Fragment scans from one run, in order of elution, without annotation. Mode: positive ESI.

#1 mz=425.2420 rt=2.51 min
strong (>30%): 425.2460 259.1044 407.2240
medium (5-30%): 260.1060 142.9013 149.0635 245.1218 350.8181 153.0707 163.0492 173.0720 287.8621 182.1061 159.1246 195.1256 163.0835 175.1109 181.1067 203.1147 105.0706 161.0843 314.1923 91.0576 408.2309 93.0709 282.8161 83.0550 165.0723

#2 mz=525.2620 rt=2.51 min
strong (>30%): 407.2310
medium (5-30%): 408.2336 363.2045
weak (<5%): 91.0583

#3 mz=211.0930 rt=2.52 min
strong (>30%): 169.0829 193.0822 115.0593 140.0543
medium (5-30%): 168.0740 167.0667 192.0762 211.0937 166.0703 194.0857 142.0713 170.0859 139.0609 141.0599 116.0589

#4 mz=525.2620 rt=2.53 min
strong (>30%): 407.2309
medium (5-30%): 408.2336 363.2046

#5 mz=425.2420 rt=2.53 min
strong (>30%): 425.2379 259.0984
medium (5-30%): 245.1148 195.0635 157.1118 121.1065 213.0928 91.0598 164.0877 243.1219 163.0393 286.9506 285.1686 259.1305 387.1688 341.8112 149.0652 137.0613 162.9071 216.1591 349.8201 252.9777 353.0555 159.1158 279.1510 294.1097 130.0768 161.0784

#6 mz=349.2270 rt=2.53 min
strong (>30%): 167.0911 129.0742 181.1070 141.0752 155.0903 165.0756 169.1051 128.0668 91.0589 179.0917 193.1063 153.0748 115.0588 195.1243 166.0817
medium (5-30%): 143.0909 117.0748 183.1222 209.1376 154.0834 205.1090 191.0905 182.1118 105.0740 178.0850 168.0983 157.1061 131.0897

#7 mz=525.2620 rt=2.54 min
strong (>30%): 407.2310
medium (5-30%): 408.2362 363.2033
weak (<5%): 91.0586 217.1273

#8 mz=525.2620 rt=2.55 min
strong (>30%): 407.2298
medium (5-30%): 408.2357 363.1990 217.1238

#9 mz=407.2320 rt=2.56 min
strong (>30%): 407.2278
medium (5-30%): 129.0739 181.1080 364.2102 131.0882 95.0939 213.0958 197.1343 147.0836 91.0578 116.0624 144.0878 217.1292 170.1172 128.0632 209.1394 185.1337 207.1185 243.1102 245.1133 202.0833 185.0900 198.1425 217.0981 141.0731 145.0678 171.0805 321.2255

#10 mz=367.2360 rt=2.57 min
strong (>30%): 91.0584 105.0742 129.0743 155.0908 167.0912 141.0753 181.1069 131.0898 117.0744 128.0670 165.0751 169.1066 153.0752 143.0905 115.0589
medium (5-30%): 154.0824 179.0912 79.0584 166.0820 157.1062 178.0839 195.1228 142.0817 168.0974 193.1073 145.1060 103.0582 77.0423

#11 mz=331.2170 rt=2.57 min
strong (>30%): 205.1085 191.0886 178.0842 203.0909 167.0917 165.0729 129.0706 153.0690 91.0588 331.2166 206.1138 219.1230 207.1236 179.0901 257.1400 217.1060 155.0898 204.0988 193.1081 166.0825 216.1001 192.0977 303.2198 105.0748 247.1181 143.0896 221.1081 233.1416

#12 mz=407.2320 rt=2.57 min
strong (>30%): 407.2276
medium (5-30%): 155.0874 363.2051 129.0753 243.1102 224.1554 167.0887 106.0514 349.2276 145.1097 119.0896 143.0904 115.0552 133.1095 105.0756 193.1064 321.2097 196.1224 169.1066 221.1397 364.2091 181.1101 350.2318 195.1278 130.0786 93.0724
weak (<5%): 179.0895 195.0923

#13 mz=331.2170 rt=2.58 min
strong (>30%): 191.0919 205.1084 179.0930 203.0913 219.1197 181.1059 153.0724 217.1075 202.0798 129.0739 192.0997 207.1225 91.0576 167.0880 231.1266 215.0916 155.0945 216.0992 141.0665 165.0757 229.1056 105.0738 221.0959 242.1205 166.0865 257.1401 219.0894 208.1326

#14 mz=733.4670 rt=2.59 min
strong (>30%): 129.0734 131.0904 117.0747 105.0734 143.0900 181.1067 91.0576 167.0908 155.0919 145.1052 81.0744 169.1075 93.0743 157.1053 79.0580 141.0747 219.1221 209.1398 119.0893 133.0693 195.1216 193.1058 235.1547 207.1236 179.0896 221.1358 171.1214 107.0896

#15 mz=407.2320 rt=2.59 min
strong (>30%): 407.2311
medium (5-30%): 363.2025 117.0779 91.0584 141.0765 131.0882 129.0732 193.1078 331.2113 169.1061 145.1039 183.1221 237.1545 157.0697 159.1198 142.0810 153.0769 349.2315 205.1047 179.0874 145.0700 197.1341 167.0808 143.0907 185.0961 238.0760 279.0357 144.0812

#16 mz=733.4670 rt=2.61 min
strong (>30%): 131.0893 105.0740 117.0736 91.0587 143.0904 129.0744 145.1056 141.0753 81.0740 155.0911 181.1071 207.1222 157.1044 169.1069 167.0917 179.0924 195.1213 119.0905 93.0740 193.1060 219.1227 133.0704 221.1381
medium (5-30%): 95.0882 183.1211 205.1083 235.1562 107.0529

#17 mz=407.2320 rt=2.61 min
strong (>30%): 407.2300
medium (5-30%): 155.0896 129.0741 363.2004 167.0908 196.1213 349.2290 131.0870 91.0575 241.0893 193.1026 181.1083 195.1222 213.1035 179.0904 199.1493 221.1386 217.1233 169.1059 225.0939 331.2153 141.0728 209.1360
weak (<5%): 216.0158 142.0817 153.0792 265.1805 367.2468

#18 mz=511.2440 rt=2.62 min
strong (>30%): 407.2299
medium (5-30%): 408.2334 363.2027 217.1270
weak (<5%): 409.2360

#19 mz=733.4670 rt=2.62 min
strong (>30%): 143.0881 129.0759 91.0579 131.0905 155.0918 105.0744 117.0740 193.1072 219.1195 167.0903 93.0734 119.0906 209.1403 179.0907 207.1248 141.0746 205.1083 145.1048 133.0716 181.1084 107.0535 157.1071 128.0659 95.0889 169.1085 183.1246 133.1093 223.1559

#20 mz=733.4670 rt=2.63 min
strong (>30%): 129.0743 105.0744 91.0575 119.0893 131.0891 145.1055 169.1053 167.0911 117.0746 143.0905 155.0907 181.1067 183.1217 93.0752 231.1196 193.1102 157.1046 77.0427 145.0701 171.1233 133.1069 141.0751 95.0889 206.1099 299.1768 247.1562 133.0697 207.1254

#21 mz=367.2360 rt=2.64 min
strong (>30%): 91.0583 105.0741 155.0909 167.0913 129.0746 141.0751 181.1075 117.0741 131.0910 165.0757 153.0753 169.1065 143.0903 128.0668
medium (5-30%): 115.0585 179.0919 166.0821 154.0814 195.1235 77.0427 79.0579 168.0978 145.1062 178.0838 142.0813 193.1082 183.1230 103.0591

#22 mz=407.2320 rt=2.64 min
strong (>30%): 407.2286 363.1961
medium (5-30%): 117.0701 157.1118 217.1303 213.0953 129.0808 241.0945 131.0883 322.0933 77.0410 187.1074 165.0390 193.1074 303.2227 367.2323 167.0913 305.0905 259.1443 275.2423 237.1643 105.0734 207.1009 143.0924 154.0835 84.0864 185.1052 182.1171

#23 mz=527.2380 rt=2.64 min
strong (>30%): 229.0902 423.2258 405.2144 379.1952
medium (5-30%): 441.2382 465.2451 424.2338 285.1536 328.1747 483.2517 91.0583 509.2325 380.1977 397.2119 247.1060 527.2340 128.0634 141.0759 230.0925 289.1137 127.0063 329.1676 163.0430 425.2276 284.1461 217.1258 173.0988 327.1640

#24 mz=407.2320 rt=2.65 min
strong (>30%): 407.2278
medium (5-30%): 363.2028 219.0110 291.0013 244.1036 217.1275 338.8531 295.0458 165.0711 131.0928 303.2251 195.1196 362.0738 304.0121 332.0853 214.0930 153.0755 206.0074 144.0891 169.1027 119.0883 211.1211 156.0873 321.0697 210.0888 210.1104 155.0889 209.1353

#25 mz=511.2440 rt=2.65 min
strong (>30%): 407.2300
medium (5-30%): 408.2341 363.2036
weak (<5%): 217.1290 91.0576

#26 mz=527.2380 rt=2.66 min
strong (>30%): 423.2266 229.0907 405.2110
medium (5-30%): 379.1987 424.2310 441.2366 328.1718 247.1039 285.1554 465.2413 483.2452 527.2400 129.0765 91.0572 271.1035 509.2176 127.0048 406.2244 397.2068 289.1137 107.0548 466.2368 230.0918 380.2042
weak (<5%): 425.2287 105.0740 133.1035 132.0823

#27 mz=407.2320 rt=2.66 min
strong (>30%): 407.2314 249.0993 374.0879
medium (5-30%): 95.0912 374.0516 210.0744 305.0768 248.9626 291.0071 234.0248 237.1693 169.0714 197.1239 105.0820 263.9819 364.2271 304.0070 306.0970 173.0639 180.9973 321.0535 368.8901 207.1177 251.9814 107.0916 168.0028 251.0016 356.8777

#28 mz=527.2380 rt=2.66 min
strong (>30%): 423.2258 229.0907 405.2144
medium (5-30%): 379.1988 424.2296 441.2354 527.2393 465.2393 328.1731 483.2497 509.2269 289.1124 247.0996 397.2076 380.1926 271.1032 79.0567 217.1239 107.0925 285.1596 406.2180
weak (<5%): 117.0738 119.0888 129.0722 510.2333 143.0916 81.0754 329.1800

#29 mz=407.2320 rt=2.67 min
strong (>30%): 374.0907 407.2313 291.0041 304.0066 220.0071 264.9866
medium (5-30%): 374.0494 141.9821 250.9803 219.0134 287.0782 205.9918 167.9999 129.0751 224.0991 168.0196 338.8514 131.0322 321.0868 195.1259 331.0297 143.0936 305.0865 248.0420 166.9915 186.1160 107.0528 219.1081

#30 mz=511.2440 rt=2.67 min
strong (>30%): 407.2306
medium (5-30%): 408.2332 363.2035 91.0587
weak (<5%): 217.1264 409.2342

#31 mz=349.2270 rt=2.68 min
strong (>30%): 155.0906 141.0741 167.0911 129.0744 165.0749 91.0577 153.0758 169.1068 128.0662 154.0803 181.1057 179.0901 143.0912 168.0990 117.0724 105.0740 178.0838 166.0819 209.1383 195.1241 207.1243 115.0582
medium (5-30%): 142.0809 157.1051 193.1064 183.1219 131.0909 152.0671

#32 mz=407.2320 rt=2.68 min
strong (>30%): 374.0947 291.0049 95.0883 220.0093
medium (5-30%): 321.0617 375.0972 249.9787 292.0109 304.1034 188.0506 205.9915 305.0112 184.9489 167.9984 129.0766 216.9993 304.0081 219.0026 223.9572 248.0484 288.0745 322.0687 350.8203 287.1065 93.0773 112.0767 218.9913 306.0953

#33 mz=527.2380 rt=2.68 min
strong (>30%): 423.2265 229.0917 405.2151
medium (5-30%): 379.1964 441.2367 424.2296 247.1033 527.2394 289.1093 465.2358 328.1765 91.0568 406.2168 483.2506 93.0718 397.2028 271.1029 380.1971 217.1270 285.1536 173.0976 117.0720 107.0899 230.0895 425.2363
weak (<5%): 127.0032 509.2248 79.0591

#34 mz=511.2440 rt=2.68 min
strong (>30%): 407.2298
medium (5-30%): 408.2339 363.2032

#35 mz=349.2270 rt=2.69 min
strong (>30%): 129.0739 141.0749 167.0910 153.0755 155.0907 181.1084 128.0677 91.0591 165.0755 105.0741 179.0904 166.0819 157.1055 131.0898 209.1381 168.0977 127.0574 117.0738 143.0901
medium (5-30%): 195.1258 178.0799 115.0575 145.1053 191.0899 156.0992 183.1234 193.1085 154.0826

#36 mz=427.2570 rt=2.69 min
strong (>30%): 311.3048
medium (5-30%): 427.2536 321.0707 95.0909 323.0582
weak (<5%): 322.0665 347.8292

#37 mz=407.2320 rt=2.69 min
strong (>30%): 374.0881 291.0049 264.9830 219.0068 206.9944
medium (5-30%): 321.0633 374.0494 338.8625 304.0127 167.9989 232.0171 166.9868 292.0319 205.9922 292.0072 250.9885 173.1412 312.0649 143.0628 289.9947 197.1412 308.0150 123.0566 277.9941 169.1045 278.8968 317.9884 208.9836

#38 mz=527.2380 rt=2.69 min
strong (>30%): 423.2283 229.0912 405.2157 379.2025
medium (5-30%): 441.2329 483.2455 424.2269 247.1034 285.1514 465.2355 406.2194 289.1135 527.2438 380.2010 328.1677 117.0722 425.2329 91.0539 509.2106 143.0927 135.0463 127.0071 310.1667 107.0512
weak (<5%): 105.0750 230.0949 174.1265 509.2347

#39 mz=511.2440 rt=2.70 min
strong (>30%): 407.2310
medium (5-30%): 408.2345 363.2036 91.0588 117.0740

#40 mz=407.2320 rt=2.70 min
strong (>30%): 374.0926 291.0043 264.9886 219.0126 321.0719
medium (5-30%): 166.9913 304.0851 193.1117 375.0887 207.0010 287.0793 167.9987 241.0895 265.0076 119.0754 141.0802 232.0048 154.0752 118.0789 95.0898 239.9933 261.1120 304.0131 263.9783 252.9645 81.0702 234.0326 374.0504

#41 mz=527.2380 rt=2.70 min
strong (>30%): 423.2241 229.0893
medium (5-30%): 405.2151 424.2310 441.2376 289.1144 379.1974 406.2206 328.1760 247.1069 397.2144 483.2428 135.0451 111.0477 230.0934 117.0746 421.2101 131.0910 527.2343 285.1506
weak (<5%): 153.0759 159.0817 143.0863 271.1072 509.2307 269.1555

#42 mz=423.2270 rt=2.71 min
strong (>30%): 259.1024 423.2269 321.0620
medium (5-30%): 95.0883 287.0742 233.1193 224.9671 252.9685 220.0041 362.0898 264.9942 408.1126 270.9707 260.1128 279.0098 311.1684 91.0593 143.0868 273.1176 119.0519 362.2830 339.1647 304.1049 319.2362 105.0361 283.1837 239.9874 110.0765

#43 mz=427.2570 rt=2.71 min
strong (>30%): 311.3028 427.2559
medium (5-30%): 252.9568 321.0653 85.1041 364.0901 95.0871 322.0675 97.1076 245.0389 293.0277 81.0729 95.0812
weak (<5%): 270.9766 182.0921 119.0524 145.1085 323.0717 264.9759 141.9857 207.9928 229.0823 266.9856 239.9819

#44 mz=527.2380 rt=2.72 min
strong (>30%): 423.2269 229.0912 405.2144 289.1163
medium (5-30%): 424.2392 247.1024 397.2109 465.2425 441.2371 379.1935 105.0753 328.1696 514.5331 245.0738 230.0898 335.1071 483.2556 485.2535 131.0882 284.1486 492.1972 510.2350 439.2259 133.1084 163.0690 348.7594 248.1200 121.0701

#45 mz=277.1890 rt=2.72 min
strong (>30%): 179.1127 235.1774
medium (5-30%): 133.9160 132.9085 236.1806 180.1171 219.1441 91.0600 123.0485 149.9117 150.9186 163.0816 217.1644 117.0753 105.0754 151.9272 95.0528 167.9255 131.0897 107.0533
weak (<5%): 159.0865

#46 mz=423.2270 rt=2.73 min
strong (>30%): 423.2242 259.1037
medium (5-30%): 260.1075 257.1214 273.1211 215.1089 233.1231 321.0659 305.0883 362.0938 311.1657 319.2318 95.0897 283.1669
weak (<5%): 264.9908

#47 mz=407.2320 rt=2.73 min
strong (>30%): 374.0961 264.9909 292.0034 291.0075 95.0883 206.9948 219.0119 224.1486 163.9181 192.9920 364.0870 209.1395
medium (5-30%): 207.0135 327.2650 321.0630 277.9883 80.0641 304.0145 177.0201 292.9652 205.9877 407.2361 157.1026 362.0990 305.0716 304.1180 146.0670 138.0139

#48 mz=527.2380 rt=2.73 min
strong (>30%): 423.2231 229.0966 405.2174 441.2293 442.2418
medium (5-30%): 79.0577 285.1554 165.0786 293.0833 328.1780 95.0919 512.7485 197.0711 510.2551 217.1274 247.1143 247.1404 509.2155 127.0025 127.0621 225.1123 310.1599 522.7021 232.1232 465.2366 129.0719 380.1932 284.1486

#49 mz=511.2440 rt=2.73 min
strong (>30%): 407.2293
medium (5-30%): 408.2331 363.2073 129.0752 117.0731
weak (<5%): 167.0891 91.0574 131.0893 105.0754 217.1247

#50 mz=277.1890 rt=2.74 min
strong (>30%): 235.1770 179.1129
medium (5-30%): 236.1805 219.1478 123.0491 163.0818 132.9098 91.0584 180.1160 217.1659 149.9113 133.9156 131.0899 129.0735
weak (<5%): 150.9187 173.1018 107.0530

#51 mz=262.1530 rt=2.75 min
strong (>30%): 246.1202 247.1258
medium (5-30%): 262.1514 203.1376 187.1053 232.1024 186.0971 146.1012
weak (<5%): 202.1285
